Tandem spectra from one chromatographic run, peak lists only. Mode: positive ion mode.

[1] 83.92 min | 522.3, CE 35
mz=504.5 int=100 | mz=184.0 int=26 | mz=503.6 int=15 | mz=185.0 int=13 | mz=186.1 int=6 | mz=502.3 int=5

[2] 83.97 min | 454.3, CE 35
mz=437.1 int=100 | mz=314.3 int=74 | mz=313.4 int=21 | mz=394.2 int=4

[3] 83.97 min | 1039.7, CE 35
mz=520.3 int=100 | mz=502.4 int=30 | mz=623.2 int=8 | mz=534.4 int=8

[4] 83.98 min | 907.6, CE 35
mz=454.2 int=100 | mz=313.3 int=20 | mz=436.2 int=18

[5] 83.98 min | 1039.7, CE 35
mz=520.3 int=100 | mz=502.4 int=38 | mz=521.4 int=17 | mz=623.2 int=11 | mz=534.4 int=7 | mz=503.4 int=6

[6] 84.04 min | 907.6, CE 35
mz=454.1 int=100 | mz=313.1 int=22 | mz=436.2 int=15

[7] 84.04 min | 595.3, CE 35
mz=335.2 int=100 | mz=577.3 int=18 | mz=559.2 int=10 | mz=317.3 int=4

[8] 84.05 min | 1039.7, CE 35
mz=520.3 int=100 | mz=502.4 int=34 | mz=623.2 int=9 | mz=534.4 int=9

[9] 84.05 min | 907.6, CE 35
mz=454.1 int=100 | mz=313.3 int=27 | mz=455.2 int=22 | mz=436.1 int=7 | mz=889.7 int=5 | mz=314.3 int=4

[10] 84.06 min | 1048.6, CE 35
mz=776.8 int=100 | mz=890.0 int=54 | mz=466.2 int=52 | mz=903.6 int=49 | mz=806.5 int=45 | mz=732.4 int=44 | mz=925.5 int=22

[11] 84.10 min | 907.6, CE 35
mz=454.2 int=100 | mz=313.3 int=26 | mz=436.2 int=16

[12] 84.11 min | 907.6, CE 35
mz=454.1 int=100 | mz=455.2 int=41 | mz=436.1 int=23 | mz=313.4 int=17 | mz=314.3 int=15

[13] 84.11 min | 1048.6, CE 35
mz=1029.8 int=100 | mz=1030.6 int=93 | mz=788.4 int=68 | mz=694.2 int=41 | mz=891.8 int=27

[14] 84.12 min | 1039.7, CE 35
mz=520.3 int=100 | mz=502.3 int=35 | mz=623.2 int=11 | mz=534.4 int=9

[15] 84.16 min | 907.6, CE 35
mz=454.2 int=100 | mz=455.2 int=28 | mz=313.4 int=19 | mz=436.1 int=14 | mz=437.2 int=12 | mz=889.8 int=5 | mz=314.2 int=5 | mz=846.0 int=4

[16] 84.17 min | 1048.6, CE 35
mz=950.3 int=100 | mz=1029.5 int=76 | mz=941.5 int=64 | mz=769.5 int=57 | mz=453.2 int=55 | mz=1012.6 int=55 | mz=624.2 int=52 | mz=496.6 int=48 | mz=991.6 int=42 | mz=771.7 int=25

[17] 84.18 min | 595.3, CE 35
mz=336.2 int=100 | mz=260.2 int=49 | mz=335.3 int=37 | mz=578.3 int=30 | mz=535.1 int=9 | mz=560.5 int=9 | mz=508.8 int=8 | mz=242.0 int=7 | mz=318.3 int=7 | mz=564.1 int=7 | mz=295.5 int=6 | mz=577.6 int=5 | mz=262.2 int=5 | mz=217.1 int=5 | mz=225.5 int=5 | mz=406.7 int=5 | mz=547.6 int=5

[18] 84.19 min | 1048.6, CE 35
mz=1031.6 int=100 | mz=719.3 int=64 | mz=771.6 int=43 | mz=811.9 int=43 | mz=516.2 int=21

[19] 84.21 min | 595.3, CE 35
mz=336.4 int=100 | mz=260.1 int=93 | mz=578.1 int=74 | mz=335.3 int=67 | mz=244.2 int=20 | mz=310.4 int=18 | mz=579.1 int=17 | mz=560.4 int=17 | mz=404.5 int=11 | mz=182.9 int=11 | mz=419.7 int=11 | mz=251.3 int=10 | mz=504.3 int=9 | mz=318.5 int=9 | mz=264.0 int=8 | mz=546.4 int=7 | mz=558.6 int=6 | mz=206.1 int=6 | mz=257.1 int=5 | mz=243.5 int=5 | mz=522.6 int=4 | mz=292.9 int=4 | mz=410.2 int=4 | mz=201.0 int=4

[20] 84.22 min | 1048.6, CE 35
mz=869.5 int=100 | mz=804.4 int=83 | mz=842.9 int=38 | mz=973.4 int=34 | mz=1017.1 int=20 | mz=691.5 int=19

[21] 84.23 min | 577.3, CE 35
mz=335.3 int=100 | mz=559.2 int=60 | mz=317.3 int=19 | mz=243.2 int=17 | mz=415.2 int=12 | mz=261.2 int=10

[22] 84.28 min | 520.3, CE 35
mz=502.4 int=100 | mz=184.0 int=36

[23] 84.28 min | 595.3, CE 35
mz=336.3 int=100 | mz=577.9 int=68 | mz=335.1 int=56 | mz=260.1 int=38 | mz=337.4 int=19 | mz=578.9 int=18 | mz=564.2 int=11 | mz=560.3 int=11 | mz=582.2 int=11 | mz=498.6 int=10 | mz=504.1 int=8 | mz=568.3 int=8 | mz=507.2 int=6 | mz=554.2 int=6 | mz=503.3 int=6 | mz=455.0 int=6 | mz=318.3 int=6 | mz=182.8 int=6 | mz=261.1 int=6 | mz=567.4 int=6 | mz=262.1 int=5 | mz=322.4 int=5 | mz=280.3 int=4 | mz=492.2 int=4

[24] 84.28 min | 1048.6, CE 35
mz=946.8 int=100 | mz=771.9 int=88 | mz=655.6 int=58 | mz=985.3 int=37 | mz=645.5 int=26 | mz=887.6 int=16 | mz=657.3 int=11

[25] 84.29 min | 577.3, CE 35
mz=335.2 int=100 | mz=559.2 int=76 | mz=317.2 int=25 | mz=261.2 int=18 | mz=243.2 int=17 | mz=415.2 int=15 | mz=423.2 int=5

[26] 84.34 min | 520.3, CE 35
mz=502.3 int=100 | mz=184.0 int=37

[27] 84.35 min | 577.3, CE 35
mz=335.2 int=100 | mz=559.2 int=73 | mz=317.2 int=18 | mz=415.3 int=14 | mz=261.2 int=14 | mz=243.2 int=12

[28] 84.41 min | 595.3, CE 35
mz=335.2 int=100 | mz=577.1 int=22 | mz=559.2 int=7 | mz=317.2 int=5

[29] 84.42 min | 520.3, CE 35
mz=502.3 int=100 | mz=184.0 int=35

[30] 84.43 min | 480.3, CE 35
mz=339.3 int=100 | mz=462.3 int=4

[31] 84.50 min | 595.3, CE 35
mz=335.2 int=100 | mz=577.1 int=22 | mz=559.2 int=8 | mz=317.2 int=4

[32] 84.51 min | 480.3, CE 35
mz=339.3 int=100 | mz=462.3 int=5

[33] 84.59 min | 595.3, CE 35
mz=335.2 int=100 | mz=577.1 int=23 | mz=559.2 int=6 | mz=317.3 int=5

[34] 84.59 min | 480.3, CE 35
mz=339.3 int=100 | mz=462.1 int=5

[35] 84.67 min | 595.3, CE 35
mz=336.3 int=100 | mz=335.4 int=41 | mz=578.4 int=22 | mz=577.7 int=10 | mz=318.3 int=8 | mz=560.1 int=7 | mz=573.8 int=5 | mz=396.8 int=5 | mz=345.2 int=5 | mz=317.2 int=4 | mz=249.2 int=4 | mz=550.5 int=4

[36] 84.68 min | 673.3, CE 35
mz=655.3 int=100 | mz=629.4 int=22 | mz=623.3 int=22 | mz=595.3 int=22 | mz=641.3 int=20 | mz=584.4 int=15 | mz=630.4 int=15 | mz=656.4 int=14 | mz=613.3 int=11 | mz=585.3 int=9 | mz=596.3 int=8 | mz=600.5 int=7 | mz=658.5 int=7 | mz=586.3 int=7 | mz=511.4 int=4 | mz=583.4 int=4

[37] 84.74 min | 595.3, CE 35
mz=336.3 int=100 | mz=578.2 int=50 | mz=335.3 int=29 | mz=317.3 int=6 | mz=183.1 int=5 | mz=566.8 int=5 | mz=555.8 int=4

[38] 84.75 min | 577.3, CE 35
mz=335.2 int=100 | mz=559.3 int=64 | mz=317.2 int=23 | mz=261.1 int=20 | mz=415.2 int=16 | mz=243.2 int=11 | mz=558.6 int=7

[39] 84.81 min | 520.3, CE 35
mz=502.3 int=100 | mz=184.0 int=44

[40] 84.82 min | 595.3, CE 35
mz=336.3 int=100 | mz=578.1 int=50 | mz=335.3 int=39 | mz=578.7 int=13 | mz=318.3 int=12 | mz=560.4 int=11 | mz=244.2 int=7 | mz=260.0 int=7 | mz=325.3 int=6 | mz=285.3 int=5 | mz=568.8 int=5 | mz=554.3 int=4

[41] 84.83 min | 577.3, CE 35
mz=335.3 int=100 | mz=559.2 int=72 | mz=317.2 int=21 | mz=415.2 int=14 | mz=261.2 int=13 | mz=558.6 int=10 | mz=243.2 int=9

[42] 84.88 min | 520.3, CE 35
mz=502.3 int=100 | mz=184.1 int=39

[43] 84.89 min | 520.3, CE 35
mz=503.4 int=100 | mz=184.0 int=37 | mz=185.0 int=10

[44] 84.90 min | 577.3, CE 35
mz=335.4 int=100 | mz=559.3 int=59 | mz=558.7 int=34 | mz=317.1 int=24 | mz=261.2 int=12 | mz=243.2 int=11 | mz=423.2 int=9 | mz=415.3 int=8 | mz=534.4 int=7 | mz=379.3 int=6 | mz=514.6 int=5 | mz=546.0 int=4 | mz=472.3 int=4

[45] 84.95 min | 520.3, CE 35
mz=502.3 int=100 | mz=184.1 int=40

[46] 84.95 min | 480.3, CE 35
mz=339.3 int=100 | mz=462.2 int=5

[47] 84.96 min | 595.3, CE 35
mz=335.2 int=100 | mz=577.2 int=37 | mz=317.2 int=7 | mz=559.4 int=6 | mz=576.5 int=4

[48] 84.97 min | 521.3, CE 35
mz=503.4 int=100 | mz=184.0 int=36 | mz=502.8 int=11 | mz=185.0 int=7

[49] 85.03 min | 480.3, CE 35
mz=339.3 int=100 | mz=462.2 int=7

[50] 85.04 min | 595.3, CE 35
mz=335.3 int=100 | mz=577.1 int=39 | mz=559.0 int=12 | mz=497.4 int=7 | mz=317.4 int=6 | mz=261.0 int=6 | mz=496.5 int=5

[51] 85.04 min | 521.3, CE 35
mz=503.5 int=100 | mz=184.0 int=42 | mz=502.6 int=14 | mz=185.0 int=12

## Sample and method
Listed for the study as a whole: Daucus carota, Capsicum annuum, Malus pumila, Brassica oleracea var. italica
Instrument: LTQ-FT (Thermo Fisher Scientific)
Sample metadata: organism: Brassica oleracea var. italica; isolate: KDRI2022_SE62_KP002; tissue: stalk and floret
Project: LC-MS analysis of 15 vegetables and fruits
